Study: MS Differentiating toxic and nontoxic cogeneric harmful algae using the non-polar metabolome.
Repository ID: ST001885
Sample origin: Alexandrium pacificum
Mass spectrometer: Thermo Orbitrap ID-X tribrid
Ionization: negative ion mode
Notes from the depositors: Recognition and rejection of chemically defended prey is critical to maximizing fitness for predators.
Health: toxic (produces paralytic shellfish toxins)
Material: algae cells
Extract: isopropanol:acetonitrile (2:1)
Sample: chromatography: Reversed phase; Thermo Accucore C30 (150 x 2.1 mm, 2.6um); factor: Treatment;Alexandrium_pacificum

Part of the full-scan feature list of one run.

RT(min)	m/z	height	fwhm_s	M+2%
2.86	788.486	3.2e5	4	-
2.86	733.490	2.5e5	8	-
2.86	925.463	2.2e5	3	-
2.86	650.465	1.6e5	6	-
2.86	705.567	1.2e5	6	-
2.87	911.586	6.6e5	5	-
2.87	1916.126	3.8e5	3	64
2.87	590.446	3.5e5	3	-
2.87	829.531	1.7e5	4	-
2.87	877.457	1.6e5	7	-
2.87	727.480	1.3e5	4	-
2.88	563.431	5.1e5	4	-
2.88	957.559	3.9e5	4	-
2.88	1727.045	3.3e5	3	-
2.88	785.428	2.5e5	3	-
2.88	740.532	2.1e5	4	-
2.88	766.489	1.7e5	6	-
2.88	716.451	1.6e5	7	-
2.88	913.474	1.6e5	4	-
2.88	672.461	1.6e5	6	-
2.88	1029.561	1.6e5	3	-
2.88	737.594	1.5e5	29	-
2.88	820.475	1.5e5	4	-
2.88	945.479	1.3e5	4	-
2.88	650.544	1.2e5	14	-
2.88	698.485	1.2e5	3	-
2.88	957.541	1.1e5	4	-
2.89	724.501	5.5e5	5	-
2.89	637.541	3.9e5	8	-
2.89	861.483	3.6e5	4	-
2.89	173.436	3.3e5	2	-
2.89	796.468	2.7e5	4	-
2.89	589.447	2.6e5	4	-
2.89	868.486	2.1e5	4	-
2.89	677.440	1.8e5	7	-
2.89	596.334	1.4e5	3	-
2.89	1020.554	1.4e5	3	-
2.89	696.550	1.4e5	6	-
2.89	942.636	1.4e5	5	-
2.89	621.437	1.3e5	10	-
2.89	1726.039	1.3e5	3	-
2.89	753.588	1.1e5	9	-
2.89	565.483	6.7e5	12	-
2.89	680.511	6.1e5	4	-
2.89	539.469	5.2e5	9	-
2.89	580.339	4.2e5	4	-
2.89	703.456	4.0e5	5	-
2.89	838.479	3.1e5	3	-
2.89	761.488	2.8e5	4	-
2.89	783.506	2.4e5	5	-
2.89	563.504	2.3e5	4	-
2.89	792.489	2.1e5	3	-
2.89	748.498	1.6e5	3	-
2.89	527.397	1.5e5	4	-
2.89	482.430	1.5e5	12	-
2.89	669.458	1.3e5	3	-
2.90	803.197	6.1e5	3	32
2.90	680.474	4.5e5	4	-
2.90	521.459	4.1e5	11	-
2.90	750.478	3.1e5	4	-
2.90	637.386	2.9e5	5	-
2.90	662.464	1.8e5	4	-
2.90	748.462	1.8e5	4	-
2.90	665.381	1.7e5	3	-
2.90	895.554	1.6e5	8	-
2.90	395.353	1.4e5	6	-
2.90	787.515	1.1e5	4	-
2.91	1027.564	4.4e5	4	-
2.91	853.457	2.4e5	7	-
2.91	950.601	2.3e5	3	-
2.91	794.452	2.1e5	3	-
2.91	941.633	2.1e5	6	-
2.91	883.554	2.0e5	4	-
2.91	345.104	1.5e5	13	-
2.91	622.513	1.2e5	13	-
2.91	753.425	1.2e5	3	-
2.91	680.555	1.1e5	7	-
2.92	625.385	3.6e5	5	-
2.92	664.451	3.0e5	7	-
2.92	787.468	2.1e5	4	-
2.92	789.537	2.0e5	4	-
2.92	487.395	1.6e5	4	-
2.92	669.437	1.6e5	4	-
2.92	745.468	1.6e5	2	-
2.92	807.467	1.3e5	8	-
2.92	751.609	1.2e5	22	-
2.92	871.509	1.2e5	3	-
2.93	919.549	1.6e5	4	-
2.93	753.451	1.2e5	9	-
2.94	898.626	6.6e5	4	17
2.94	1047.552	3.8e5	4	31
2.94	895.590	2.8e5	4	-
2.94	463.416	2.0e5	5	-
2.94	655.413	1.7e5	3	-
2.94	851.513	1.6e5	3	-
2.94	969.535	1.5e5	4	-
2.94	550.494	1.2e5	8	-
2.95	823.569	5.5e5	3	17
2.95	711.423	3.5e5	5	-
2.95	732.467	3.5e5	4	-
2.95	560.398	2.9e5	3	-
2.95	1002.689	2.4e5	4	-
2.95	481.363	1.8e5	3	-
2.95	611.525	1.8e5	8	-
2.95	547.474	1.6e5	7	-
2.96	867.559	6.3e5	6	-
2.96	579.499	5.6e5	10	-
2.96	403.346	4.1e5	3	-
2.96	654.450	3.8e5	3	33
2.96	806.564	3.2e5	3	-
2.96	705.429	3.1e5	4	44
2.96	467.448	3.0e5	7	-
2.96	527.353	3.0e5	4	-
2.96	577.483	2.9e5	4	-
2.96	623.452	2.5e5	4	-
2.96	689.499	2.4e5	4	-
2.96	857.482	2.2e5	3	-
2.96	781.752	2.1e5	3	-
2.96	865.543	1.9e5	6	-
2.96	894.551	1.9e5	9	-
2.96	670.482	1.7e5	3	-
2.96	409.369	1.5e5	4	-
2.96	692.482	1.4e5	6	-
2.96	647.453	1.3e5	4	-
2.96	830.429	1.3e5	7	-
2.96	781.463	1.2e5	4	-
2.96	770.543	1.2e5	3	-
2.96	693.494	1.2e5	3	-
2.97	565.447	5.1e5	4	-
2.97	769.465	4.6e5	3	-
2.97	903.473	4.0e5	4	-
2.97	883.483	3.8e5	3	-
2.97	853.580	3.4e5	4	-
2.97	705.471	2.3e5	6	-
2.97	426.367	2.3e5	4	-
2.97	678.495	2.2e5	6	-
2.97	701.440	2.0e5	9	-
2.97	787.522	1.5e5	3	-
2.97	525.490	1.4e5	6	-
2.98	686.477	4.0e5	4	27
2.98	913.601	3.4e5	4	-
2.98	827.496	2.7e5	4	-
2.98	1255.670	1.8e5	4	-
2.98	736.498	1.4e5	2	-
2.98	1609.992	1.3e5	3	-
2.98	783.491	1.3e5	3	-
2.98	749.451	1.3e5	3	-
2.99	953.473	7.2e5	4	-
2.99	691.479	3.1e5	7	-
2.99	658.482	2.4e5	5	-
2.99	814.548	2.2e5	4	-
2.99	810.483	1.7e5	4	-
2.99	679.552	1.6e5	40	-
2.99	856.485	1.6e5	4	-
2.99	694.571	1.1e5	12	-
3.00	465.396	6.6e5	10	-
3.00	591.463	1.7e5	6	-
3.00	346.177	1.6e5	4	-
3.00	651.483	1.6e5	6	-
3.00	843.438	1.4e5	9	-
3.00	586.414	1.3e5	7	-
3.00	955.665	1.2e5	3	-
3.00	862.596	1.1e5	4	-
3.01	695.510	5.1e5	6	77
3.01	618.458	4.1e5	4	-
3.01	1631.981	3.0e5	3	-
3.01	1824.077	1.7e5	3	-
3.01	172.830	1.7e5	3	-
3.01	739.456	1.6e5	5	-
3.01	795.492	1.5e5	7	-
3.01	793.490	1.1e5	3	-
3.01	865.491	1.1e5	4	-
3.01	741.495	6.0e5	6	-
3.01	199.805	4.5e5	3	-
3.01	170.833	3.4e5	3	-
3.01	940.513	2.7e5	4	-
3.01	1732.013	2.6e5	3	94
3.01	1005.502	2.4e5	4	-
3.01	168.836	2.3e5	3	-
3.01	1097.568	2.0e5	6	-
3.01	905.472	1.8e5	6	-
3.01	825.549	1.4e5	4	-
3.01	615.463	1.4e5	7	-
3.01	300.992	1.2e5	11	-
3.01	1019.551	1.1e5	2	-
3.01	433.012	1.1e5	28	-
3.02	851.495	3.9e5	4	-
3.02	821.493	2.3e5	7	-
3.02	828.518	2.0e5	4	-
3.02	619.530	1.9e5	14	-
3.02	899.576	1.7e5	7	-
3.02	327.233	1.2e5	17	-
3.02	537.018	1.2e5	10	-
3.02	555.474	1.2e5	3	-
3.03	383.353	5.4e5	7	-
3.03	859.546	1.8e5	6	-
3.03	692.482	1.3e5	2	-
3.03	652.487	1.2e5	4	-
3.04	967.665	3.3e5	6	27
3.04	811.467	2.5e5	5	-
3.04	771.484	2.5e5	4	-
3.04	957.636	1.5e5	5	-
3.05	821.995	2.8e5	3	-
3.05	539.506	1.7e5	8	-
3.06	683.474	2.4e5	6	-
3.06	575.468	1.6e5	3	-
3.07	846.574	2.9e5	3	-
3.07	797.452	2.7e5	4	-
3.07	802.548	1.8e5	3	-
3.07	837.585	1.7e5	4	-
3.07	1071.633	1.6e5	4	-
3.07	958.640	1.2e5	4	-
3.07	891.657	1.1e5	3	-
3.08	781.478	6.6e5	3	-
3.08	673.468	3.8e5	11	-
3.08	704.495	3.6e5	4	-
3.08	931.689	2.7e5	4	-
3.08	715.479	2.7e5	10	-
3.08	779.466	2.6e5	3	-
3.08	883.483	2.6e5	3	-
3.08	505.333	2.3e5	4	-
3.08	705.472	2.2e5	6	-
3.08	678.445	2.1e5	3	-
3.08	355.019	1.5e5	37	-
3.08	619.437	1.2e5	3	-
3.08	419.032	1.1e5	8	-
3.09	678.495	5.7e5	4	-
3.09	668.466	4.8e5	3	22
3.09	159.975	4.3e5	4	-
3.09	792.473	3.0e5	4	-
3.09	816.481	2.5e5	4	-
3.09	692.443	2.4e5	3	64
3.09	679.434	2.4e5	3	-
3.09	481.463	2.4e5	8	-
3.09	612.430	2.3e5	4	-
3.09	173.435	2.3e5	9	-
3.09	803.441	2.2e5	5	-
3.09	805.466	2.0e5	4	-
3.09	676.448	2.0e5	3	-
3.09	502.355	1.8e5	3	-
3.09	715.456	1.8e5	4	-
3.09	1072.520	1.8e5	3	-
3.09	156.981	1.5e5	4	-
3.09	814.530	1.3e5	3	-
3.09	625.541	1.3e5	18	-
3.09	695.583	1.2e5	8	-
3.09	929.473	1.1e5	3	-
3.09	781.620	1.1e5	6	-
3.09	387.026	1.1e5	32	-
3.10	384.189	5.3e5	3	-
3.10	702.472	3.9e5	4	30
3.10	648.484	2.4e5	4	-
3.10	231.932	2.3e5	8	-
3.10	381.195	2.3e5	3	-
3.10	927.617	1.7e5	4	-
3.10	475.359	1.5e5	4	-
3.10	672.461	1.4e5	6	-
3.10	367.241	1.4e5	2	-
3.10	369.035	1.2e5	6	-
3.10	473.005	1.2e5	6	-
3.11	283.265	2.8e5	5	-
3.11	1543.056	2.4e5	3	51
3.11	855.595	2.3e5	4	-
3.11	641.463	2.1e5	7	-
3.11	699.516	2.0e5	3	-
3.11	861.515	1.9e5	4	-
3.11	591.499	1.9e5	9	-
3.11	276.992	1.1e5	10	-
3.12	858.501	6.9e5	3	18
3.12	790.548	6.7e5	3	-
3.12	796.504	3.5e5	4	-
3.12	664.451	2.8e5	8	-
3.12	760.454	2.3e5	3	-
3.12	977.486	1.4e5	4	-
3.12	716.486	1.4e5	7	-
3.12	469.030	1.3e5	30	-
3.12	795.506	1.2e5	3	-
3.12	351.008	1.2e5	8	-
3.13	791.511	4.3e5	8	-
3.13	840.568	3.2e5	7	-
3.13	788.486	2.9e5	4	-
3.13	1673.099	2.9e5	2	39
3.13	896.517	2.6e5	2	-
3.13	739.455	2.5e5	8	-
3.13	749.569	2.1e5	3	-
3.13	669.452	2.1e5	5	-
3.13	1253.774	1.8e5	3	-
3.13	920.647	1.2e5	5	-
3.13	735.615	1.1e5	8	-
3.13	706.457	1.1e5	8	-
3.13	853.511	7.1e5	4	23
3.13	662.446	6.7e5	5	-
3.13	866.579	6.1e5	4	21
3.13	703.456	4.8e5	6	26
3.13	763.388	3.3e5	2	-
3.13	471.400	3.0e5	4	-
3.14	663.448	6.2e5	8	-
3.14	939.530	6.2e5	4	16
3.15	813.483	6.1e5	4	-
3.15	1559.980	5.3e5	3	59
3.15	796.462	3.5e5	4	-
3.15	729.472	3.1e5	5	-
3.15	1055.595	2.6e5	4	-
3.15	1031.596	2.6e5	4	-
3.16	397.369	5.5e5	5	-
3.16	170.833	5.5e5	4	-
3.16	641.478	4.1e5	3	-
3.16	168.836	3.7e5	4	-
3.16	299.099	3.5e5	6	-
3.16	549.490	3.5e5	7	-
3.16	495.370	3.2e5	3	-
3.16	172.830	2.7e5	4	-
3.16	607.567	2.5e5	4	-
3.16	730.475	2.4e5	5	-
3.16	696.542	2.2e5	7	-
3.16	674.472	2.1e5	9	-
3.16	728.459	2.0e5	4	-
3.16	172.832	1.5e5	2	-
3.16	639.382	1.4e5	3	-
3.16	775.516	1.4e5	5	-
3.16	637.577	1.3e5	4	-
3.16	779.604	1.2e5	5	-
3.16	1253.825	1.1e5	2	-
3.17	199.805	7.2e5	3	-
3.17	769.464	5.4e5	4	-
3.17	1527.943	4.9e5	3	55
3.17	651.557	4.8e5	8	-
3.17	411.384	3.6e5	4	-
3.17	692.421	3.2e5	3	-
3.17	767.469	3.2e5	3	-
3.17	634.469	2.8e5	4	-
3.17	911.586	2.7e5	4	-
3.17	711.505	2.7e5	7	-
3.17	665.572	2.6e5	9	-
3.17	733.574	2.3e5	4	57
3.17	693.567	2.1e5	17	-
3.17	201.802	2.0e5	2	-
3.17	605.515	1.6e5	4	-
3.17	679.588	1.5e5	8	-
3.17	764.247	1.3e5	3	-
3.17	899.443	1.3e5	3	-
3.17	566.487	1.1e5	5	-
3.18	686.477	7.1e5	4	32
3.18	453.395	4.6e5	4	-
3.18	493.427	4.1e5	3	-
3.18	481.427	2.4e5	5	-
3.18	955.564	2.2e5	3	-
3.18	173.436	2.0e5	9	-
3.18	887.532	1.9e5	4	-
3.18	766.244	1.6e5	2	-
3.18	766.547	1.6e5	4	-
3.18	485.433	1.6e5	5	-
3.18	625.468	1.3e5	3	-
3.18	798.459	1.1e5	3	-
3.18	578.487	1.1e5	4	-
3.19	839.564	5.5e5	8	-
3.19	1535.981	4.5e5	2	46
3.19	600.430	3.1e5	6	-
3.19	423.385	2.3e5	6	-
3.19	620.489	1.8e5	3	-
3.19	809.479	1.3e5	4	-
3.19	640.471	1.2e5	7	-
3.19	647.453	1.2e5	8	-
3.20	981.580	3.5e5	4	-
3.20	807.482	3.3e5	3	-
3.20	656.466	3.2e5	3	-
3.20	808.486	3.0e5	3	-
3.20	1143.634	2.7e5	5	-
3.20	780.472	2.1e5	2	-
3.20	1762.071	1.3e5	2	-
3.20	712.509	1.1e5	7	-
3.20	858.574	1.1e5	3	-
3.20	997.595	1.1e5	6	-
3.21	479.411	4.3e5	13	-
3.21	1635.064	2.3e5	3	46
3.21	239.060	1.8e5	4	-
3.21	692.482	1.6e5	6	-
3.22	885.499	5.5e5	4	-
3.22	734.483	2.6e5	4	-
3.22	1689.109	2.2e5	3	-
3.22	1111.589	1.7e5	5	-
3.22	1033.573	1.2e5	5	-
3.22	638.446	1.1e5	4	-
3.23	772.558	1.5e5	4	-
3.23	931.688	1.2e5	7	-
3.23	856.558	1.2e5	4	-
3.24	906.567	4.3e5	5	-
3.24	731.558	3.2e5	4	-
3.24	1915.198	3.0e5	3	73
3.24	754.464	1.4e5	10	-
3.24	768.482	1.3e5	7	-
3.24	984.582	7.0e5	4	24
3.24	931.564	3.7e5	4	-
3.24	837.516	3.5e5	4	15
3.24	828.548	3.3e5	5	-
3.24	849.549	2.1e5	4	-
3.24	681.495	1.2e5	3	-
3.24	741.535	1.2e5	5	-
3.25	751.467	1.7e5	4	-
3.26	739.479	2.3e5	6	-
